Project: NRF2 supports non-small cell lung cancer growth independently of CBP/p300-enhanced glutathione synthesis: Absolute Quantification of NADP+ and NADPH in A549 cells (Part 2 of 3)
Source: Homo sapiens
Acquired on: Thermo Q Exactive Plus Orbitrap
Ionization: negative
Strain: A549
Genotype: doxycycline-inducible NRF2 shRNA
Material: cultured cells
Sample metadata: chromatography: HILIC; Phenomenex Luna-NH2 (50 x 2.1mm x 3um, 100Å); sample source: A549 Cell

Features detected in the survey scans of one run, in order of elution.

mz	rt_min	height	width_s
175.043	2.74	1.6e6	12
155.947	2.74	1.6e6	14
156.991	2.74	1.2e6	1
76.970	2.74	3.3e5	2
154.941	2.74	1.0e5	11
172.951	2.74	8.1e4	6
84.951	2.75	6.6e5	2
156.991	2.78	1.1e6	6
73.030	2.78	5.4e5	5
76.970	2.78	3.5e5	3
71.014	2.78	2.5e5	13
94.981	2.79	1.1e6	8
328.985	2.79	7.7e4	39
84.951	2.80	6.8e5	2
526.351	2.81	4.4e5	7
82.954	2.83	1.8e6	1
141.012	2.83	3.6e5	9
84.951	2.83	6.7e5	4
76.970	2.83	3.7e5	3
155.947	2.84	1.4e6	4
132.982	2.84	5.8e5	5
189.052	2.84	1.5e5	6
203.068	2.85	7.6e4	7
154.954	2.86	8.4e4	7
82.954	2.87	1.9e6	3
172.952	2.88	7.2e4	3
132.982	2.89	5.5e5	4
76.970	2.89	3.4e5	4
175.043	2.89	1.3e6	3
94.981	2.89	1.0e6	5
156.991	2.90	1.1e6	5
387.027	2.90	9.6e4	37
256.919	2.90	8.0e4	55
172.082	2.90	9.7e4	7
84.951	2.91	7.4e5	3
99.007	2.92	3.2e5	28
94.981	2.92	1.1e6	1
76.970	2.92	3.7e5	4
133.015	2.92	3.4e5	15
71.014	2.93	2.2e5	2
65.015	2.94	3.4e5	3
293.892	2.94	8.3e4	19
155.947	2.95	1.5e6	5
94.981	2.95	1.1e6	2
156.991	2.95	9.3e5	2
71.014	2.95	2.7e5	5
83.025	2.95	2.6e5	2
94.981	2.97	1.1e6	3
172.082	2.97	8.0e4	3
156.991	2.98	9.7e5	2
84.951	2.98	8.9e5	7
329.031	2.98	1.4e5	4
214.914	3.00	8.5e4	28
156.057	3.00	1.3e6	25
174.955	3.00	7.8e5	55
132.982	3.00	5.2e5	7
155.947	3.01	1.7e6	4
133.015	3.01	6.4e5	5
233.924	3.01	4.8e5	31
292.892	3.01	3.6e5	31
76.970	3.01	3.6e5	4
218.963	3.01	3.4e5	50
233.978	3.01	2.8e5	47
83.025	3.01	2.6e5	3
316.098	3.01	8.9e4	3
156.991	3.02	9.2e5	2
234.922	3.02	3.2e5	36
96.970	3.02	2.8e5	1
310.902	3.02	2.0e5	27
234.976	3.02	2.0e5	44
214.969	3.02	7.9e4	34
133.015	3.03	1.6e6	1
94.981	3.03	1.1e6	4
115.004	3.03	7.3e5	21
131.035	3.03	2.8e5	7
232.011	3.04	8.6e5	3
96.970	3.04	4.4e5	2
307.997	3.04	2.8e5	3
314.014	3.04	1.5e5	3
390.000	3.04	1.4e5	3
289.986	3.04	9.7e4	2
247.976	3.04	9.6e4	3
302.099	3.04	7.8e4	3
76.970	3.05	3.5e5	3
192.018	3.05	1.9e5	3
243.062	3.05	7.2e4	3
156.991	3.05	9.0e5	3
292.946	3.05	3.6e5	31
231.062	3.05	3.5e5	3
613.141	3.05	2.9e5	3
261.073	3.05	2.3e5	2
174.962	3.05	1.7e5	49
286.912	3.05	1.0e5	29
310.957	3.05	9.6e4	28
172.966	3.05	8.2e4	23
117.020	3.06	7.2e5	4
161.046	3.06	6.5e5	2
71.014	3.06	4.0e5	2
130.051	3.06	1.9e6	3
88.041	3.06	5.1e5	2
73.030	3.07	5.9e5	2
128.036	3.07	8.9e4	5
89.025	3.07	4.3e5	51
218.067	3.08	9.0e5	3
88.041	3.08	7.5e5	2
114.020	3.08	3.7e5	3
272.009	3.08	3.6e5	3
256.044	3.08	3.1e5	2
175.038	3.08	3.1e5	3
278.026	3.08	1.7e5	3
196.023	3.08	1.6e5	2
201.077	3.08	8.2e4	6
134.018	3.09	1.0e6	2
131.035	3.09	5.6e5	3
96.960	3.09	3.4e5	2
141.013	3.09	3.0e5	6
156.031	3.09	1.9e5	3
354.012	3.09	1.2e5	3
191.056	3.09	1.0e5	5
425.984	3.09	8.1e4	3
205.072	3.09	7.5e4	6
628.057	3.09	1.0e6	3
300.049	3.09	5.7e5	3
351.518	3.09	2.4e5	3
67.344	3.09	2.4e5	2
710.060	3.09	1.2e5	3
726.026	3.09	1.1e5	2
650.039	3.09	9.2e4	3
142.020	3.10	1.9e6	4
94.981	3.10	1.0e6	3
141.012	3.10	3.5e5	8
83.025	3.10	3.0e5	14
76.970	3.10	2.9e5	5
167.002	3.10	2.6e5	3
177.040	3.10	1.5e5	6
704.042	3.10	1.1e5	3
189.077	3.10	9.9e4	5
204.051	3.10	8.2e4	2
227.093	3.10	7.8e4	4
175.061	3.10	3.2e5	12
302.534	3.10	2.7e5	3
173.046	3.10	1.4e5	6
173.082	3.10	1.1e5	8
187.062	3.10	1.0e5	8
100.041	3.10	8.7e4	3
732.043	3.10	7.6e4	3
82.954	3.11	1.7e6	4
71.014	3.11	1.5e6	2
145.051	3.11	4.0e5	7
99.045	3.11	2.0e5	3
131.035	3.12	7.8e5	3
85.030	3.12	6.2e5	4
160.025	3.12	7.3e4	3
159.066	3.12	3.1e5	4
61.020	3.12	7.8e4	2
72.993	3.13	7.1e5	2
73.030	3.13	1.2e6	4
112.041	3.14	3.5e5	5
247.040	3.14	1.9e5	3
306.980	3.14	9.8e4	3
96.960	3.14	1.6e6	2
72.993	3.14	9.9e5	2
587.031	3.14	9.0e5	3
230.982	3.14	3.8e5	2
215.018	3.14	2.7e5	3
384.957	3.14	2.3e5	3
236.988	3.14	2.1e5	2
99.009	3.14	1.7e5	4
236.999	3.14	1.6e5	2
663.017	3.14	1.6e5	3
312.986	3.14	1.4e5	2
154.997	3.14	1.3e5	2
241.012	3.14	1.3e5	4
669.034	3.14	1.1e5	3
261.038	3.14	8.0e4	3
609.013	3.14	7.6e4	3
73.030	3.15	1.3e6	4
145.015	3.15	6.7e5	2
445.256	3.15	1.6e5	3
289.102	3.15	1.0e5	3
171.030	3.15	7.2e4	10
187.098	3.15	3.4e5	5
132.031	3.15	1.3e5	3
535.038	3.15	9.7e4	3
275.089	3.16	1.1e5	3
175.036	3.16	3.5e5	3
68.051	3.16	2.6e5	2
338.067	3.16	2.1e5	3
333.092	3.16	7.2e4	3
132.983	3.17	4.2e5	4
141.012	3.17	3.2e5	12
155.035	3.17	8.2e4	7
190.018	3.17	9.0e5	2
76.970	3.17	3.2e5	2
273.038	3.17	9.9e4	3
146.028	3.17	8.5e4	2
363.984	3.17	7.6e4	2
185.046	3.17	7.1e4	10
229.012	3.17	7.0e4	3
112.041	3.18	1.9e6	3
154.941	3.18	9.2e4	3
201.113	3.18	7.9e4	4
259.023	3.19	1.2e6	3
78.959	3.19	3.8e5	3
171.007	3.19	2.1e5	3
341.026	3.19	1.1e5	3
166.997	3.19	7.4e4	5
157.014	3.19	7.2e4	7
87.045	3.19	1.1e6	3
85.030	3.19	9.4e5	5
84.951	3.19	5.9e5	2
103.004	3.19	3.0e5	3
99.046	3.19	2.7e5	3
143.035	3.19	1.9e5	11
215.129	3.19	7.9e4	4
212.000	3.19	7.1e4	2
307.112	3.20	8.5e5	3
229.135	3.20	3.3e5	3
351.102	3.20	1.4e5	3
155.947	3.20	1.4e6	3
76.970	3.20	2.9e5	2
172.026	3.20	1.2e5	3
274.130	3.21	7.6e5	3
212.130	3.21	3.1e5	3
68.996	3.21	1.6e5	31
168.140	3.21	8.4e4	3
142.021	3.21	1.9e6	9
85.030	3.21	9.8e5	1
156.991	3.21	7.8e5	5
132.982	3.21	4.0e5	2
230.140	3.21	1.2e5	3
229.145	3.21	9.6e4	3
309.171	3.22	9.4e4	7
157.051	3.22	1.5e5	11
76.970	3.23	3.3e5	3
243.160	3.23	1.1e5	3
197.007	3.23	1.0e5	2
132.982	3.24	3.6e5	2
98.956	3.24	2.4e5	4
276.931	3.24	2.0e5	5
194.928	3.24	1.5e5	4
254.950	3.24	1.4e5	4
152.918	3.24	8.8e4	4
172.950	3.24	7.3e4	7
178.963	3.24	1.8e5	4
118.942	3.24	1.3e5	4
79.958	3.24	1.3e5	4
200.946	3.24	1.1e5	4
324.042	3.26	7.6e4	3
305.069	3.26	1.2e6	3
611.145	3.26	1.2e6	2
633.128	3.26	2.3e5	3
272.089	3.26	1.9e5	4
304.061	3.26	1.1e5	3
258.922	3.26	9.1e4	12
176.043	3.26	7.9e4	13
94.981	3.27	1.1e6	10
171.067	3.27	1.9e5	9
336.899	3.27	1.0e5	12
316.060	3.27	8.9e4	2
173.958	3.27	1.1e6	14
84.951	3.27	8.3e5	5
172.951	3.27	8.0e4	10
306.067	3.27	7.9e4	3
174.955	3.28	7.9e5	14
387.027	3.28	7.9e4	12
155.947	3.29	1.8e6	8
165.020	3.29	9.7e5	3
132.982	3.29	4.5e5	2
234.922	3.29	3.5e5	13
76.970	3.29	3.2e5	6
96.970	3.29	1.8e5	8
214.914	3.29	1.0e5	13
292.892	3.29	4.7e5	13
292.946	3.29	3.8e5	13
233.978	3.29	2.5e5	13
323.029	3.29	1.3e5	3
370.869	3.29	1.1e5	13
94.981	3.30	1.1e6	2
174.962	3.30	1.7e5	14
142.021	3.31	1.8e6	5
132.982	3.31	4.0e5	4
310.957	3.31	1.0e5	13
293.891	3.31	9.1e4	13
172.966	3.31	8.4e4	13
60.020	3.31	7.1e4	4
175.043	3.32	1.1e6	2
165.020	3.33	1.9e6	3
94.981	3.33	1.1e6	7
84.951	3.33	8.1e5	4
310.902	3.34	2.7e5	13
233.924	3.35	5.3e5	13
155.002	3.35	3.1e5	9
154.941	3.35	1.1e5	13
214.969	3.35	8.1e4	14
172.951	3.35	8.2e4	5
294.889	3.35	7.6e4	12
141.012	3.36	3.4e5	9
116.929	3.37	2.4e5	11
71.014	3.37	1.3e5	4
440.948	3.37	8.8e4	4
364.961	3.37	8.0e4	4
99.926	3.37	7.4e4	11
238.871	3.37	7.3e4	3
282.958	3.37	1.5e5	6
240.871	3.37	9.5e4	3
208.935	3.38	3.5e5	14
210.932	3.38	1.6e5	14
194.906	3.38	9.7e5	3
133.015	3.38	9.4e5	3
121.030	3.38	6.7e5	7
112.938	3.38	5.2e5	1
179.035	3.38	4.2e5	5
272.884	3.38	2.2e5	3
207.030	3.38	1.5e5	14
193.014	3.38	1.0e5	15
135.046	3.38	9.6e4	15
144.046	3.38	7.1e4	2
346.056	3.39	3.7e5	3
195.051	3.39	2.5e5	2
195.906	3.39	1.7e5	4
307.081	3.39	1.5e5	2
318.980	3.39	1.4e5	1
176.896	3.39	1.2e5	3
305.045	3.39	8.3e4	2
260.893	3.39	8.0e4	4
193.050	3.39	8.0e4	4
312.892	3.40	1.5e6	1
353.049	3.40	1.3e6	2
294.881	3.40	1.3e6	1
330.902	3.40	1.1e6	1
84.951	3.40	1.1e6	2
378.098	3.40	9.9e5	2
348.912	3.40	4.8e5	1
390.869	3.40	4.7e5	1
372.858	3.40	3.9e5	1
236.911	3.40	3.5e5	1
408.879	3.40	3.0e5	1
253.924	3.40	2.6e5	2
337.133	3.40	2.6e5	3
270.935	3.40	2.4e5	1
254.921	3.40	2.0e5	2
426.890	3.40	1.9e5	1
313.891	3.40	1.9e5	1
295.880	3.40	1.6e5	1
167.002	3.40	1.1e5	4
468.846	3.40	1.0e5	1
88.988	3.40	1.0e5	2
334.897	3.40	9.9e4	1
412.873	3.40	9.2e4	1
314.888	3.40	8.8e4	1
421.104	3.40	8.4e4	2
200.987	3.40	1.4e6	6
350.901	3.40	2.2e5	2
284.948	3.40	2.2e5	2
242.991	3.40	1.3e5	2
291.083	3.40	7.5e4	1
168.991	3.40	7.3e4	3
80.964	3.41	6.4e5	2
174.955	3.41	1.1e5	5
451.026	3.41	9.6e4	3
436.803	3.41	9.3e4	7
394.846	3.42	6.7e5	7
121.030	3.42	5.2e5	3
266.968	3.42	1.1e5	3
145.015	3.42	9.7e5	2
175.947	3.42	4.4e5	9
456.848	3.42	1.3e5	8
604.071	3.42	9.9e4	3
316.869	3.42	8.6e4	6
572.791	3.42	7.3e4	5
79.958	3.43	1.6e5	5
278.898	3.43	8.7e4	7
140.977	3.43	8.5e4	7
98.974	3.43	9.8e5	4
164.957	3.43	6.8e5	9
336.888	3.43	5.8e5	7
412.884	3.43	5.7e5	5
450.830	3.43	3.2e5	6
114.933	3.43	3.1e5	3
434.866	3.43	2.6e5	6
526.826	3.43	1.6e5	5
588.076	3.43	8.5e4	3
256.950	3.43	7.2e4	9
314.906	3.44	1.6e6	6
390.901	3.44	7.5e5	5
428.848	3.44	4.0e5	6
510.860	3.44	1.6e5	5
232.903	3.44	1.5e5	7
298.963	3.44	1.1e5	5
646.784	3.44	1.0e5	6
570.789	3.44	9.0e4	7
214.883	3.44	8.6e4	7
73.030	3.44	4.0e5	4
276.895	3.44	1.4e5	6
624.802	3.44	1.1e5	5
335.879	3.44	1.1e5	6
158.926	3.45	6.2e5	6
82.954	3.45	5.8e5	1
156.937	3.45	3.8e5	6
